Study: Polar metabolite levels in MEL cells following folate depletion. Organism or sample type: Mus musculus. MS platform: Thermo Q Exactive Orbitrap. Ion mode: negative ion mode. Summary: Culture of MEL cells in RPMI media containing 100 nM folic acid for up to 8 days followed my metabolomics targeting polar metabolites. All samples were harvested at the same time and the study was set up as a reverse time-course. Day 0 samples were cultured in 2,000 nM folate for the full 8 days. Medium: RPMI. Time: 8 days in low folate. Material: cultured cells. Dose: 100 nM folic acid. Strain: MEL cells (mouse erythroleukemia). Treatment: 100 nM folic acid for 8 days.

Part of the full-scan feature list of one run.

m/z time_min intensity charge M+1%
700.534 4.09 2.4e4 - -
217.120 4.12 6.6e4 - -
249.064 4.12 6.0e4 - -
220.029 4.12 5.0e4 - -
277.047 4.12 3.4e4 - -
136.992 4.12 2.6e4 - -
298.915 4.17 9.3e4 - -
212.003 4.17 5.1e4 - -
247.048 4.17 3.5e4 - -
179.036 4.17 3.3e4 - -
360.889 4.17 2.9e4 - -
155.108 4.17 2.8e4 - -
146.046 4.17 2.8e4 - -
227.166 4.17 2.8e4 - -
280.904 4.17 2.8e4 - -
107.037 4.17 2.6e4 - -
103.040 4.19 6.4e4 - -
225.089 4.19 3.4e4 - -
172.099 4.19 3.0e4 - -
256.094 4.22 4.0e4 - -
138.042 4.22 2.6e4 - -
150.043 4.24 8.2e4 - -
125.900 4.24 5.1e4 - -
237.150 4.24 2.9e4 - -
151.041 4.24 2.4e4 - -
265.036 4.27 4.1e4 - -
166.038 4.27 3.4e4 - -
141.067 4.27 2.5e4 - -
187.135 4.27 2.4e4 - -
107.934 4.27 2.4e4 - -
96.978 4.29 4.4e5 - -
201.089 4.29 2.0e5 1 13
78.967 4.29 2.9e4 - -
215.093 4.29 2.5e4 - -
262.130 4.31 4.2e4 - -
189.035 4.34 3.9e5 - -
198.955 4.34 1.4e5 - -
153.020 4.34 7.0e4 - -
218.114 4.34 4.1e4 - -
234.151 4.34 2.8e4 - -
373.973 4.34 2.7e4 - -
143.047 4.34 2.7e4 - -
134.062 4.36 1.2e5 - -
155.047 4.36 9.5e4 - -
381.375 4.36 3.7e4 - -
250.146 4.36 3.5e4 - -
272.884 4.36 3.4e4 - -
175.062 4.36 3.0e4 - -
252.074 4.36 2.8e4 - -
308.297 4.36 2.6e4 - -
109.077 4.36 2.6e4 - -
160.062 4.39 4.1e4 - -
83.025 4.39 3.1e4 - -
281.100 4.41 9.6e4 - -
166.023 4.41 5.8e4 - -
314.137 4.41 4.1e4 - -
154.999 4.41 2.5e4 - -
192.043 4.44 5.5e4 - -
200.003 4.44 4.6e4 - -
201.114 4.44 3.8e4 - -
155.108 4.44 3.4e4 - -
96.978 4.46 4.4e5 - -
240.086 4.46 2.0e5 1 16
136.020 4.46 2.0e5 - -
296.101 4.46 8.7e4 - -
134.009 4.46 4.7e4 - -
258.146 4.46 3.1e4 - -
212.166 4.46 3.1e4 - -
234.009 4.46 2.5e4 - -
177.041 4.48 1.0e5 - -
168.053 4.48 9.8e4 - -
224.057 4.48 5.8e4 - -
221.094 4.48 5.2e4 - -
257.240 4.48 4.7e4 - -
306.030 4.48 3.7e4 - -
193.087 4.48 3.2e4 - -
165.093 4.48 3.1e4 - -
170.102 4.48 3.1e4 - -
140.072 4.48 2.9e4 - -
255.124 4.48 2.8e4 - -
185.112 4.48 2.7e4 - -
173.046 4.48 2.6e4 - -
270.216 4.48 2.5e4 - -
392.121 4.51 6.4e4 - -
215.013 4.51 4.6e4 - -
390.092 4.51 2.6e4 - -
277.018 4.53 5.0e5 1 11
129.015 4.53 7.0e4 - -
197.959 4.53 4.8e4 - -
311.296 4.53 4.3e4 - -
256.060 4.53 3.8e4 - -
137.967 4.53 2.8e4 - -
148.034 4.53 2.7e4 - -
134.048 4.56 4.9e5 1 7
168.955 4.56 3.9e4 - -
327.191 4.56 3.5e4 - -
262.068 4.56 3.3e4 - -
160.970 4.56 3.2e4 - -
180.016 4.56 2.8e4 - -
113.061 4.56 2.4e4 - -
310.903 4.58 1.8e5 - -
370.870 4.58 1.6e5 - -
194.940 4.58 1.4e5 - -
173.958 4.58 1.3e5 - -
174.955 4.58 1.1e5 - -
292.892 4.58 9.0e4 - -
233.925 4.58 8.0e4 - -
92.975 4.58 5.6e4 - -
125.900 4.58 4.6e4 - -
254.907 4.58 4.6e4 - -
234.922 4.58 4.5e4 - -
151.040 4.58 3.5e4 - -
297.281 4.58 2.9e4 - -
235.134 4.58 2.8e4 - -
370.957 4.58 2.8e4 - -
135.971 4.60 4.7e5 - -
168.053 4.60 1.4e5 - -
154.948 4.60 1.4e5 - -
279.085 4.60 1.4e5 - -
176.058 4.60 7.6e4 - -
206.047 4.60 7.2e4 - -
358.065 4.60 5.6e4 - -
144.103 4.60 5.4e4 - -
360.081 4.60 5.2e4 - -
321.212 4.60 5.1e4 - -
320.957 4.60 4.4e4 - -
244.100 4.60 4.1e4 - -
325.005 4.60 3.3e4 - -
154.960 4.60 3.2e4 - -
388.022 4.60 2.9e4 - -
197.083 4.60 2.9e4 - -
265.063 4.60 2.8e4 - -
145.984 4.60 2.7e4 - -
848.606 4.60 2.5e4 - -
96.978 4.63 4.7e5 - -
101.025 4.63 2.8e5 - -
210.987 4.63 1.3e5 - -
182.992 4.63 1.2e5 - -
411.043 4.63 1.2e5 - -
129.024 4.63 6.6e4 - -
164.058 4.63 5.4e4 - -
322.078 4.63 5.2e4 - -
455.161 4.63 4.6e4 - -
127.052 4.63 3.9e4 - -
137.987 4.63 3.6e4 - -
443.070 4.63 3.2e4 - -
241.145 4.63 3.1e4 - -
151.052 4.63 2.9e4 - -
178.994 4.63 2.9e4 - -
122.968 4.65 5.1e5 - -
243.013 4.65 1.4e5 - -
288.930 4.65 1.4e5 - -
250.979 4.65 7.0e4 - -
198.966 4.65 3.8e4 - -
94.956 4.65 3.5e4 - -
207.140 4.65 3.0e4 - -
152.981 4.68 8.4e4 - -
191.108 4.68 3.8e4 - -
273.093 4.68 2.9e4 - -
95.986 4.68 2.4e4 - -
186.041 4.70 4.8e4 - -
219.102 4.70 3.5e4 - -
233.031 4.70 3.0e4 - -
210.114 4.70 2.6e4 - -
96.978 4.73 4.7e5 - -
175.025 4.73 3.6e5 1 10
103.999 4.73 2.7e5 - -
287.042 4.73 2.6e5 1 16
381.033 4.73 1.6e5 - -
110.976 4.73 1.4e5 - -
219.015 4.73 1.3e5 - -
389.018 4.73 1.2e5 - -
395.048 4.73 1.1e5 - -
173.027 4.73 8.4e4 - -
301.142 4.73 8.0e4 - -
515.197 4.73 5.7e4 - -
146.083 4.73 5.2e4 - -
139.002 4.73 5.0e4 - -
477.054 4.73 4.8e4 - -
213.125 4.73 4.6e4 - -
501.181 4.73 4.1e4 - -
226.961 4.73 4.0e4 - -
421.045 4.73 3.6e4 - -
339.328 4.73 3.5e4 - -
296.991 4.73 3.4e4 - -
111.938 4.73 3.3e4 - -
460.332 4.73 3.2e4 - -
300.988 4.73 3.2e4 - -
433.025 4.73 2.6e4 - -
122.968 4.75 5.2e5 - -
71.014 4.75 4.9e5 - -
149.046 4.75 2.5e5 - -
147.067 4.75 9.2e4 - -
243.052 4.75 7.7e4 - -
307.196 4.75 4.0e4 - -
180.077 4.75 3.5e4 - -
137.967 4.75 3.2e4 - -
259.964 4.77 6.4e4 - -
153.031 4.77 4.4e4 - -
199.062 4.77 3.4e4 - -
